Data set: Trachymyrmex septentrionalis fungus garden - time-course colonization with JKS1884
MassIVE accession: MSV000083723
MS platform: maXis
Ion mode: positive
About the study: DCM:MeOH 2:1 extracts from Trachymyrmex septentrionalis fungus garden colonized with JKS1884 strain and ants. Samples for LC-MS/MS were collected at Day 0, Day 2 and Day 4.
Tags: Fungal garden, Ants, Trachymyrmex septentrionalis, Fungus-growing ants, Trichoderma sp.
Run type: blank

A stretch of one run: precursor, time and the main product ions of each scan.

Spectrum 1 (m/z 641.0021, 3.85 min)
SMALL, 0-10%: 247.081 / 328.991 / 463.461 / 582.012 / 582.057 / 622.024 / 637.981
LARGE, 10-100%: 602.027 / 603.022 / 640.994

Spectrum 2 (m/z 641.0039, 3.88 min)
SMALL, 0-10%: 446.959 / 516.240 / 518.003 / 538.010 / 582.012 / 601.973 / 603.015 / 617.957 / 619.973
LARGE, 10-100%: 602.022

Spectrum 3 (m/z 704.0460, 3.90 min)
SMALL, 0-10%: 159.046 / 161.021 / 245.952 / 320.115 / 336.960 / 365.038 / 455.986
LARGE, 10-100%: 602.023 / 644.010 / 645.008

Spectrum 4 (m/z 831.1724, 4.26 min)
SMALL, 0-10%: 211.159 / 284.950 / 351.988 / 356.164 / 437.028 / 560.971 / 579.823
LARGE, 10-100%: 209.089 / 210.148 / 643.996

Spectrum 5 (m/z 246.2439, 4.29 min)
SMALL, 0-10%: 106.093 / 124.089 / 144.057 / 148.088 / 182.166 / 186.215 / 202.210
LARGE, 10-100%: 228.233 / 229.237 / 246.241

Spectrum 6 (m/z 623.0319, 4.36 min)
LARGE, 10-100%: 331.956 / 393.970 / 413.976 / 415.972 / 455.988 / 475.993 / 477.989 / 540.007 / 558.017 / 623.033

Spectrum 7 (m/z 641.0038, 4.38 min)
SMALL, 0-10%: 271.027 / 301.856 / 329.962 / 389.049 / 622.034 / 634.931
LARGE, 10-100%: 540.005 / 582.005 / 602.023 / 603.022

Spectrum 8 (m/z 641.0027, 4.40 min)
SMALL, 0-10%: 313.982 / 322.982 / 365.132 / 418.896 / 455.990 / 458.005
LARGE, 10-100%: 582.010 / 602.023 / 603.040 / 622.023

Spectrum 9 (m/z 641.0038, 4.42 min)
SMALL, 0-10%: 165.042 / 300.988 / 455.992 / 518.009 / 539.997 / 541.009
LARGE, 10-100%: 582.010 / 602.027 / 603.027 / 641.003

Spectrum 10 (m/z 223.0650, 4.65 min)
LARGE, 10-100%: 166.993 / 167.996 / 169.035 / 191.003 / 192.003 / 207.033 / 208.033 / 209.013 / 210.012 / 213.007

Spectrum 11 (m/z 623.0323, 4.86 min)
LARGE, 10-100%: 331.955 / 393.969 / 413.976 / 415.972 / 455.987 / 475.993 / 477.989 / 540.005 / 558.017 / 623.032

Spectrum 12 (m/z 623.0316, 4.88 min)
LARGE, 10-100%: 331.954 / 393.970 / 413.976 / 415.973 / 455.987 / 475.992 / 477.989 / 540.005 / 558.016 / 623.032

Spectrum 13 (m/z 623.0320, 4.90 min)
LARGE, 10-100%: 331.954 / 393.971 / 413.976 / 415.971 / 455.986 / 475.994 / 477.989 / 540.005 / 558.017 / 623.032

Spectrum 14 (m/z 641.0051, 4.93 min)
LARGE, 10-100%: 155.077 / 215.063 / 345.166 / 345.245 / 367.132 / 410.894 / 527.999 / 568.987 / 602.020 / 603.018

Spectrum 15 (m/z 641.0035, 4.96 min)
SMALL, 0-10%: 163.030 / 183.020 / 253.053 / 582.012 / 631.006
LARGE, 10-100%: 540.013 / 602.022 / 603.026 / 637.987 / 641.010

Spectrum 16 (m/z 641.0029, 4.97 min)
SMALL, 0-10%: 400.070 / 420.933 / 458.984 / 490.999 / 533.001 / 540.010 / 545.098
LARGE, 10-100%: 582.019 / 602.022 / 603.031

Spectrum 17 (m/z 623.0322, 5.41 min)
LARGE, 10-100%: 331.955 / 393.971 / 413.976 / 415.972 / 455.987 / 475.992 / 477.989 / 540.006 / 558.017 / 623.032

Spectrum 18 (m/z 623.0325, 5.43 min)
LARGE, 10-100%: 393.970 / 413.976 / 415.972 / 455.987 / 475.993 / 477.989 / 540.006 / 541.010 / 558.016 / 623.033

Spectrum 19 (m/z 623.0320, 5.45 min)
LARGE, 10-100%: 393.971 / 413.977 / 415.973 / 455.989 / 475.994 / 477.990 / 540.008 / 541.010 / 558.017 / 623.034

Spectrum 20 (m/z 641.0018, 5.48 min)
LARGE, 10-100%: 215.065 / 358.022 / 415.978 / 492.070 / 518.005 / 541.915 / 558.031 / 582.144 / 602.018 / 639.065

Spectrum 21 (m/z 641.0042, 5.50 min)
SMALL, 0-10%: 308.082 / 516.946
LARGE, 10-100%: 159.069 / 194.893 / 469.084 / 540.017 / 602.021 / 603.030 / 603.986 / 637.994

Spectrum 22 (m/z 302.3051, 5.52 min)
SMALL, 0-10%: 161.019 / 170.981 / 175.037 / 193.047 / 229.075 / 253.048 / 258.284 / 284.294
LARGE, 10-100%: 106.090 / 302.303

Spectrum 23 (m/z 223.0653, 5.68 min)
LARGE, 10-100%: 145.063 / 150.030 / 188.981 / 191.003 / 192.005 / 207.033 / 209.014 / 209.041 / 214.984 / 217.039

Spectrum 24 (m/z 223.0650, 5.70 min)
LARGE, 10-100%: 101.958 / 108.060 / 149.053 / 155.976 / 167.994 / 190.961 / 191.007 / 209.015 / 210.011 / 212.024

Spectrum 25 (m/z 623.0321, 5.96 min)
LARGE, 10-100%: 331.953 / 393.970 / 413.976 / 415.972 / 455.988 / 475.994 / 477.989 / 540.005 / 558.016 / 623.032

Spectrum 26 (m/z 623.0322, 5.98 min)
LARGE, 10-100%: 331.954 / 393.970 / 413.977 / 415.972 / 455.988 / 475.993 / 477.989 / 540.006 / 558.017 / 623.032

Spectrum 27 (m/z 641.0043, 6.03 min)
LARGE, 10-100%: 149.144 / 196.873 / 293.192 / 359.203 / 360.261 / 438.904 / 525.266 / 602.026 / 603.021 / 641.004

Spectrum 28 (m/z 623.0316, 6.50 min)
LARGE, 10-100%: 331.953 / 393.970 / 413.976 / 415.974 / 455.987 / 475.993 / 477.990 / 540.006 / 558.016 / 623.032

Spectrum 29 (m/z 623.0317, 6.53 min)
LARGE, 10-100%: 393.970 / 413.975 / 415.973 / 455.986 / 475.993 / 477.989 / 540.006 / 541.008 / 558.016 / 623.032

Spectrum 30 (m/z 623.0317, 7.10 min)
LARGE, 10-100%: 393.970 / 413.977 / 415.971 / 455.987 / 475.993 / 477.989 / 540.006 / 541.008 / 558.017 / 623.032

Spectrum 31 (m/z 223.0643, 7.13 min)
LARGE, 10-100%: 109.109 / 121.105 / 155.021 / 191.000 / 195.927 / 207.035 / 208.034 / 209.014 / 210.011 / 211.003

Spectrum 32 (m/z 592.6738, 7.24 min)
SMALL, 0-10%: 132.995 / 212.973 / 284.335 / 293.165 / 295.991 / 311.300 / 390.881 / 530.355 / 590.626
LARGE, 10-100%: 592.673

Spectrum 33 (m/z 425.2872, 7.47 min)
SMALL, 0-10%: 119.092 / 131.055 / 169.084 / 188.114 / 207.105 / 239.099 / 240.987 / 269.119 / 336.950
LARGE, 10-100%: 425.285

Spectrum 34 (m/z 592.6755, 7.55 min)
SMALL, 0-10%: 185.904 / 203.069 / 204.065 / 277.142 / 295.974 / 340.388 / 342.977 / 381.429 / 590.659
LARGE, 10-100%: 592.673

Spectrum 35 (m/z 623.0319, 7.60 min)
LARGE, 10-100%: 331.953 / 393.969 / 413.976 / 415.972 / 455.986 / 475.994 / 477.990 / 540.005 / 558.017 / 623.032

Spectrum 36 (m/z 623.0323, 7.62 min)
LARGE, 10-100%: 331.952 / 393.969 / 413.974 / 415.970 / 455.985 / 475.992 / 477.988 / 540.004 / 558.015 / 623.030

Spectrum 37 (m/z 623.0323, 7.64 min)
LARGE, 10-100%: 331.953 / 393.969 / 413.976 / 415.970 / 455.986 / 475.990 / 477.987 / 540.005 / 558.015 / 623.031

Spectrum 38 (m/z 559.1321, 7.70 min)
SMALL, 0-10%: 225.047 / 226.045 / 227.043 / 285.011 / 299.061 / 301.057 / 357.069 / 358.067
LARGE, 10-100%: 223.066 / 559.130

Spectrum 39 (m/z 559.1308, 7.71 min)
SMALL, 0-10%: 223.062 / 226.047 / 227.043 / 285.006 / 287.007 / 300.061 / 357.068
LARGE, 10-100%: 225.046 / 301.062 / 559.131

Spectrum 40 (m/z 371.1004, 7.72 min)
LARGE, 10-100%: 167.060 / 266.999 / 268.976 / 281.048 / 283.026 / 285.009 / 286.007 / 299.063 / 303.023 / 304.024

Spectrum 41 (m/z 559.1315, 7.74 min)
SMALL, 0-10%: 223.068 / 356.078 / 358.066
LARGE, 10-100%: 225.043 / 227.036 / 286.015 / 287.007 / 301.061 / 357.071 / 559.133

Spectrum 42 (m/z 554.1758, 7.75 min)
LARGE, 10-100%: 223.064 / 225.043 / 226.046 / 285.010 / 299.062 / 300.061 / 355.066 / 356.070 / 551.632 / 552.620

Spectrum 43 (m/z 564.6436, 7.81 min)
SMALL, 0-10%: 184.888 / 229.068 / 256.302 / 267.266 / 282.272 / 282.296 / 291.035 / 310.305 / 562.853
LARGE, 10-100%: 564.640

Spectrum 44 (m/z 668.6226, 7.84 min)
SMALL, 0-10%: 142.955 / 282.242 / 624.040
LARGE, 10-100%: 283.264 / 284.262 / 311.294 / 312.294 / 622.031 / 623.031 / 668.622

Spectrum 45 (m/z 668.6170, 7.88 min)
SMALL, 0-10%: 381.295 / 475.992
LARGE, 10-100%: 283.263 / 284.267 / 311.296 / 312.295 / 540.001 / 622.031 / 623.034 / 668.615

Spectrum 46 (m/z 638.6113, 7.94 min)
SMALL, 0-10%: 236.212 / 252.893 / 282.280 / 283.215 / 303.973
LARGE, 10-100%: 283.262 / 284.264 / 311.295 / 312.299 / 638.612

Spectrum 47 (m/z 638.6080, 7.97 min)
SMALL, 0-10%: 184.893 / 285.276 / 300.815 / 636.702
LARGE, 10-100%: 283.259 / 284.272 / 310.309 / 311.295 / 312.298 / 638.617

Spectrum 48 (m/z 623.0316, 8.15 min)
LARGE, 10-100%: 331.954 / 393.970 / 413.976 / 415.971 / 455.987 / 475.994 / 477.989 / 540.006 / 558.017 / 623.032

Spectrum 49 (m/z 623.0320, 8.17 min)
LARGE, 10-100%: 331.954 / 393.970 / 413.977 / 415.973 / 455.987 / 475.992 / 477.988 / 540.006 / 558.015 / 623.032

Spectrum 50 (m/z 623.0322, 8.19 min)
LARGE, 10-100%: 393.971 / 413.977 / 415.971 / 455.987 / 475.993 / 477.988 / 540.007 / 541.008 / 558.017 / 623.032

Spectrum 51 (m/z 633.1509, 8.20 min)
SMALL, 0-10%: 223.065 / 225.044 / 287.007 / 299.061 / 300.059 / 301.060 / 355.068 / 356.071
LARGE, 10-100%: 357.066 / 633.150

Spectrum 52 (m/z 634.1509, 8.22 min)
SMALL, 0-10%: 223.068 / 225.053 / 226.052 / 227.041 / 299.061 / 300.060
LARGE, 10-100%: 301.062 / 357.066 / 358.069 / 634.151

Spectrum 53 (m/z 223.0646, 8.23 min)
LARGE, 10-100%: 114.956 / 132.962 / 137.969 / 155.978 / 167.974 / 177.958 / 179.112 / 191.003 / 193.006 / 207.030

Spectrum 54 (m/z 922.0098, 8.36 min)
SMALL, 0-10%: 123.127 / 184.890 / 191.180 / 253.195 / 269.866 / 330.133 / 644.038 / 693.982 / 790.001
LARGE, 10-100%: 922.014

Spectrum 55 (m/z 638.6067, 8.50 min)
SMALL, 0-10%: 150.019 / 284.821 / 310.306 / 356.354
LARGE, 10-100%: 283.262 / 284.267 / 311.295 / 312.303 / 636.689 / 638.605

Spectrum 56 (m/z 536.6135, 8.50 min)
SMALL, 0-10%: 181.095 / 193.082 / 281.311 / 283.293 / 284.328 / 299.059 / 299.304 / 485.190
LARGE, 10-100%: 282.279 / 536.614

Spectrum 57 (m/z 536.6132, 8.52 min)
SMALL, 0-10%: 156.140 / 196.019 / 283.241 / 299.099 / 300.323 / 300.805 / 366.213 / 534.589
LARGE, 10-100%: 282.279 / 536.613

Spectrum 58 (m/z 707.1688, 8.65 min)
LARGE, 10-100%: 223.066 / 299.062 / 300.062 / 301.059 / 355.070 / 356.071 / 357.065 / 359.030 / 361.027 / 707.169

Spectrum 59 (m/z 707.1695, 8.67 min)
LARGE, 10-100%: 225.054 / 299.059 / 301.063 / 355.069 / 356.066 / 357.072 / 358.063 / 359.029 / 361.025 / 707.168

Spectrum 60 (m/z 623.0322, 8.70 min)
LARGE, 10-100%: 331.953 / 393.969 / 413.977 / 415.971 / 455.987 / 475.993 / 477.989 / 540.005 / 558.017 / 623.032

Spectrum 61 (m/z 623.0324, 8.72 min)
LARGE, 10-100%: 331.953 / 393.969 / 413.977 / 415.973 / 455.985 / 475.993 / 477.990 / 540.006 / 558.017 / 623.032

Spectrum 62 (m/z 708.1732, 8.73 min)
LARGE, 10-100%: 223.066 / 225.061 / 286.013 / 311.301 / 357.058 / 358.068 / 361.026 / 362.019 / 551.315 / 708.165

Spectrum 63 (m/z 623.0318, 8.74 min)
LARGE, 10-100%: 393.970 / 413.977 / 415.970 / 455.987 / 475.993 / 477.988 / 540.005 / 541.009 / 558.017 / 623.032

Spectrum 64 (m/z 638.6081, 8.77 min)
SMALL, 0-10%: 140.072 / 190.916 / 237.116 / 284.262 / 356.382 / 636.714
LARGE, 10-100%: 283.262 / 311.295 / 312.292 / 638.617

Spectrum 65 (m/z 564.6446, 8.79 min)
SMALL, 0-10%: 101.065 / 281.294 / 282.278 / 283.286 / 284.325 / 298.346 / 299.301 / 310.313 / 312.361
LARGE, 10-100%: 564.642

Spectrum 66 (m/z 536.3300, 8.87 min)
LARGE, 10-100%: 223.066 / 225.044 / 253.048 / 271.055 / 282.283 / 299.304 / 300.316 / 309.110 / 365.169 / 366.171

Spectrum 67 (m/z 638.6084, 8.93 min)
SMALL, 0-10%: 310.313 / 313.303
LARGE, 10-100%: 283.263 / 284.272 / 299.051 / 311.296 / 312.297 / 635.721 / 636.692 / 638.608

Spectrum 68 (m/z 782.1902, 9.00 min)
SMALL, 0-10%: 223.064 / 300.063 / 301.060 / 359.028
LARGE, 10-100%: 299.063 / 355.069 / 356.069 / 357.068 / 361.026 / 782.190

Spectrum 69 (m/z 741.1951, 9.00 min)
LARGE, 10-100%: 167.058 / 225.045 / 239.096 / 299.062 / 300.062 / 344.977 / 355.069 / 359.028 / 360.029 / 415.036

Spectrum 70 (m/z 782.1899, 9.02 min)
LARGE, 10-100%: 299.062 / 300.062 / 301.060 / 355.070 / 356.070 / 357.069 / 358.067 / 359.027 / 361.027 / 782.189

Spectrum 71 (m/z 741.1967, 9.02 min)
LARGE, 10-100%: 167.058 / 225.044 / 239.096 / 299.061 / 300.062 / 344.977 / 355.067 / 359.028 / 360.027 / 415.037

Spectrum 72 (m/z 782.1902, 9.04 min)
LARGE, 10-100%: 167.058 / 300.065 / 355.072 / 356.070 / 357.067 / 358.068 / 360.029 / 361.028 / 362.026 / 782.188

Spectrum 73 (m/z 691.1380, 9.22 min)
SMALL, 0-10%: 223.070 / 224.064 / 355.070 / 356.070
LARGE, 10-100%: 225.049 / 299.063 / 300.063 / 301.060 / 357.069 / 691.136

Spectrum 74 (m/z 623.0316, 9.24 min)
LARGE, 10-100%: 393.969 / 413.977 / 415.970 / 455.987 / 475.992 / 477.989 / 540.005 / 541.009 / 558.015 / 623.032

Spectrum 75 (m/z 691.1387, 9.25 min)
SMALL, 0-10%: 224.066 / 300.062
LARGE, 10-100%: 223.065 / 225.048 / 299.063 / 301.059 / 355.073 / 356.070 / 357.069 / 691.136

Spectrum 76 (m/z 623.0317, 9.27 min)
LARGE, 10-100%: 331.954 / 393.970 / 413.976 / 415.972 / 455.985 / 475.993 / 477.988 / 540.006 / 558.016 / 623.032

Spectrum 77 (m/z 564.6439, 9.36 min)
SMALL, 0-10%: 256.299 / 281.298 / 282.281 / 299.310 / 309.321 / 310.313 / 312.362 / 327.331 / 328.354
LARGE, 10-100%: 564.641

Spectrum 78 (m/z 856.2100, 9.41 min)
LARGE, 10-100%: 223.065 / 299.062 / 301.060 / 355.071 / 356.071 / 357.068 / 358.066 / 359.027 / 361.026 / 856.208

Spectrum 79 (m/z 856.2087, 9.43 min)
LARGE, 10-100%: 299.062 / 301.063 / 355.068 / 356.070 / 357.066 / 358.070 / 359.064 / 360.026 / 361.029 / 856.207

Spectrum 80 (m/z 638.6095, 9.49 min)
SMALL, 0-10%: 327.332 / 635.700
LARGE, 10-100%: 283.261 / 284.264 / 310.311 / 311.295 / 312.296 / 356.392 / 636.709 / 638.605

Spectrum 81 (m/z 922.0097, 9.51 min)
SMALL, 0-10%: 167.063 / 233.176 / 284.996 / 295.201 / 303.012 / 344.972 / 355.087 / 393.300 / 447.104
LARGE, 10-100%: 922.005

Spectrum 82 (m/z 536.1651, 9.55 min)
SMALL, 0-10%: 149.049
LARGE, 10-100%: 167.058 / 225.044 / 239.097 / 281.052 / 299.062 / 300.061 / 301.058 / 344.974 / 415.034

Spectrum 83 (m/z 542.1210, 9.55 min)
SMALL, 0-10%: 167.057 / 169.058 / 284.047 / 299.062 / 300.060 / 301.059 / 302.064 / 303.060 / 346.979
LARGE, 10-100%: 542.120

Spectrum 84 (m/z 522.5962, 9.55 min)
SMALL, 0-10%: 149.051 / 167.056 / 239.096 / 270.313 / 271.319 / 298.347 / 299.060 / 300.062 / 301.057
LARGE, 10-100%: 522.596

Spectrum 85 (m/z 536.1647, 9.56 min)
SMALL, 0-10%: 225.047 / 415.034
LARGE, 10-100%: 167.058 / 239.093 / 281.050 / 282.279 / 299.062 / 300.063 / 301.059 / 344.976

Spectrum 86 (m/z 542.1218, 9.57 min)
SMALL, 0-10%: 164.096 / 217.155 / 256.269 / 302.061 / 303.060 / 360.029
LARGE, 10-100%: 299.062 / 300.063 / 301.058 / 542.119

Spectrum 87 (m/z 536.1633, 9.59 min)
LARGE, 10-100%: 167.059 / 223.064 / 281.052 / 282.281 / 299.062 / 300.061 / 300.332 / 344.974 / 359.030 / 415.034

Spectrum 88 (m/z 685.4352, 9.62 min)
SMALL, 0-10%: 121.107 / 163.890 / 223.066 / 257.098 / 283.262 / 319.297 / 325.169 / 393.193
LARGE, 10-100%: 311.293 / 685.436

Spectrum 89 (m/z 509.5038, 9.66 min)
SMALL, 0-10%: 243.235 / 272.283 / 309.327
LARGE, 10-100%: 226.215 / 254.248 / 255.251 / 271.276 / 282.278 / 283.279 / 310.315

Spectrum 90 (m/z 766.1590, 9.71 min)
LARGE, 10-100%: 223.065 / 226.049 / 287.007 / 299.061 / 300.066 / 301.056 / 355.067 / 357.065 / 358.061 / 766.157

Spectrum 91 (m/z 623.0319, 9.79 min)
LARGE, 10-100%: 393.971 / 413.977 / 415.974 / 455.988 / 475.993 / 477.990 / 540.005 / 541.007 / 558.016 / 623.031

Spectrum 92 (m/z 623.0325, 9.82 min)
LARGE, 10-100%: 351.959 / 393.970 / 413.976 / 415.973 / 455.989 / 475.992 / 477.989 / 540.006 / 558.016 / 623.032

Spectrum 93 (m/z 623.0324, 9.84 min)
LARGE, 10-100%: 393.969 / 413.975 / 455.986 / 475.994 / 477.987 / 540.004 / 541.005 / 558.018 / 620.707 / 623.032

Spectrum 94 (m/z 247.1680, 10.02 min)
SMALL, 0-10%: 135.974 / 165.123 / 189.118 / 231.145 / 245.217
LARGE, 10-100%: 124.091 / 125.096 / 148.088

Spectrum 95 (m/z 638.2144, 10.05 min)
SMALL, 0-10%: 284.268 / 324.360 / 471.016 / 635.127 / 635.401 / 636.709
LARGE, 10-100%: 283.264 / 311.293 / 312.296 / 356.384

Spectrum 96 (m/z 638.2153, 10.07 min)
SMALL, 0-10%: 147.058 / 354.340 / 356.397 / 357.389 / 636.135 / 636.697
LARGE, 10-100%: 283.264 / 284.264 / 311.293 / 312.301

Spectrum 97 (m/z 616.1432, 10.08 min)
LARGE, 10-100%: 167.059 / 239.097 / 241.095 / 285.010 / 286.010 / 287.010 / 301.063 / 356.069 / 357.071 / 358.065

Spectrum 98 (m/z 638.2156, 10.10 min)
SMALL, 0-10%: 352.404 / 356.341 / 357.391 / 392.278
LARGE, 10-100%: 283.263 / 284.266 / 311.294 / 312.304 / 356.388 / 636.702

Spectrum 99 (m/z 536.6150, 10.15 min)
SMALL, 0-10%: 280.264 / 285.357 / 309.815 / 444.820
LARGE, 10-100%: 282.280 / 299.306 / 300.324 / 336.802 / 363.800 / 536.611

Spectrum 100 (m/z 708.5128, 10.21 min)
SMALL, 0-10%: 609.396 / 664.467
LARGE, 10-100%: 439.204 / 495.264 / 496.270 / 551.329 / 552.331 / 607.391 / 608.396 / 663.454
